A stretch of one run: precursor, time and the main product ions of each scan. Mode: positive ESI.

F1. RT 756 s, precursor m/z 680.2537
peaks <- data.frame(mz = c(226.9489, 337.1021, 338.1040, 365.1346, 366.1392, 367.1390),
  intensity = c(22, 430, 71, 999, 229, 26))

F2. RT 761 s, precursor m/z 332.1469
peaks <- data.frame(mz = c(105.0284, 106.0342, 127.1010, 149.0563, 150.0581, 150.0821, 150.9286, 151.0568, 196.1038, 240.2643, 302.1023),
  intensity = c(999, 36, 58, 955, 107, 55, 34, 34, 63, 64, 37))

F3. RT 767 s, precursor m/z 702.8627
peaks <- data.frame(mz = c(105.0307, 117.0872, 157.1014, 158.9623, 163.0013, 175.1288, 213.2119, 226.9482, 227.9514, 229.1496, 233.1691, 294.9360, 362.9220, 365.1343, 399.0503, 415.2671, 426.2700, 475.9818, 525.8512, 661.3050, 691.9745, 699.7159),
  intensity = c(94, 70, 69, 152, 58, 123, 61, 912, 109, 76, 70, 92, 191, 999, 70, 63, 56, 65, 55, 60, 62, 63))

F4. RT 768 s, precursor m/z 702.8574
peaks <- data.frame(mz = c(117.0875, 158.9562, 163.0706, 215.1432, 226.9494, 232.9102, 284.9866, 298.9691, 362.9200, 365.1343, 373.0758, 385.8752, 430.9085, 447.2962, 454.9671, 462.2807, 480.8119, 496.3288, 629.4106, 657.9554, 699.4717, 700.4832),
  intensity = c(69, 172, 71, 69, 693, 69, 67, 85, 221, 999, 70, 69, 89, 122, 71, 118, 71, 78, 77, 73, 96, 93))

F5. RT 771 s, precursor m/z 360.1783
peaks <- data.frame(mz = c(105.0292, 105.0983, 163.0717, 164.0731, 164.9169, 191.0633, 213.1082, 229.1820, 244.1269, 313.2000, 360.1785),
  intensity = c(999, 40, 582, 102, 46, 52, 39, 42, 42, 40, 42))

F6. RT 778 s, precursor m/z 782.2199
peaks <- data.frame(mz = c(99.0746, 115.0708, 117.0864, 157.1171, 175.1302, 186.1208, 197.1145, 215.1431, 233.1727, 291.2115, 438.2903, 447.2935, 467.8120, 496.3306, 496.8182, 505.3386, 525.3444, 563.3789, 621.4127, 679.4579, 737.5007, 738.5142),
  intensity = c(225, 254, 999, 548, 615, 426, 183, 320, 313, 346, 268, 203, 246, 282, 190, 196, 351, 333, 517, 300, 211, 193))

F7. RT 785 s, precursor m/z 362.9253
peaks <- data.frame(mz = c(90.9723, 105.0303, 105.0652, 106.0355, 158.9610, 163.0710, 164.0742, 166.1130, 184.8851, 240.1207, 243.0957, 260.1597),
  intensity = c(110, 999, 54, 164, 36, 161, 72, 64, 31, 44, 37, 55))

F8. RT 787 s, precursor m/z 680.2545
peaks <- data.frame(mz = c(337.1033, 338.1082, 365.1342, 366.1379, 367.1462),
  intensity = c(487, 90, 999, 222, 31))

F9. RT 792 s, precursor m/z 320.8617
peaks <- data.frame(mz = c(182.8968, 213.1106, 229.1435, 238.1078, 278.1368, 302.1352, 319.1638),
  intensity = c(45, 159, 77, 74, 114, 57, 999))

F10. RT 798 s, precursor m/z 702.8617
peaks <- data.frame(mz = c(90.9738, 133.0826, 134.0897, 158.9624, 200.9482, 221.1132, 223.8881, 226.9476, 227.0219, 228.9523, 232.9045, 294.9270, 337.0958, 349.2674, 360.1176, 360.8638, 362.9258, 365.1352, 365.2104, 366.1450, 430.9302, 498.9107),
  intensity = c(143, 42, 39, 196, 42, 40, 40, 999, 39, 90, 44, 74, 69, 45, 51, 43, 342, 392, 41, 38, 102, 49))

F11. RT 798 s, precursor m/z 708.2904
peaks <- data.frame(mz = c(158.9605, 161.0904, 226.9487, 233.1712, 243.0914, 255.1582, 337.1020, 365.0769, 365.1336, 366.1396, 367.1364, 430.9116),
  intensity = c(21, 24, 102, 27, 52, 24, 29, 29, 999, 229, 41, 25))

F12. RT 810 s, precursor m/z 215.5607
peaks <- data.frame(mz = c(97.9885, 105.0277, 123.0712, 136.9170, 148.9423, 149.9763, 153.9892, 155.8766, 158.0781, 160.8792, 160.9870, 162.9921, 163.0204, 172.9438, 178.9961, 182.9634, 190.9523, 192.8742, 195.9080, 197.0110, 198.9296, 213.1126),
  intensity = c(252, 561, 187, 184, 301, 332, 192, 184, 195, 195, 501, 187, 272, 176, 311, 182, 680, 200, 158, 999, 304, 257))

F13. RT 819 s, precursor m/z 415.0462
peaks <- data.frame(mz = c(81.0293, 84.0845, 105.0273, 105.0476, 149.0561, 150.0272, 150.0587, 176.9817, 194.9758, 197.0067, 200.9613, 200.9801, 208.8993, 212.9811, 215.0180, 230.9917, 237.0029, 238.9941, 265.0199, 283.0240, 294.8211, 310.7342),
  intensity = c(74, 102, 425, 128, 999, 65, 98, 65, 186, 128, 75, 159, 65, 109, 68, 103, 86, 190, 187, 300, 73, 78))

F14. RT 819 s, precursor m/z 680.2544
peaks <- data.frame(mz = c(220.9825, 337.1018, 338.1025, 365.1331, 366.1367, 367.1478, 429.1593, 497.1370, 602.0707, 646.6292),
  intensity = c(21, 424, 117, 999, 277, 20, 23, 20, 25, 32))

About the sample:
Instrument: maXis
Run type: blank
Title: Letrozole Treated Mice Fecal Metabolome
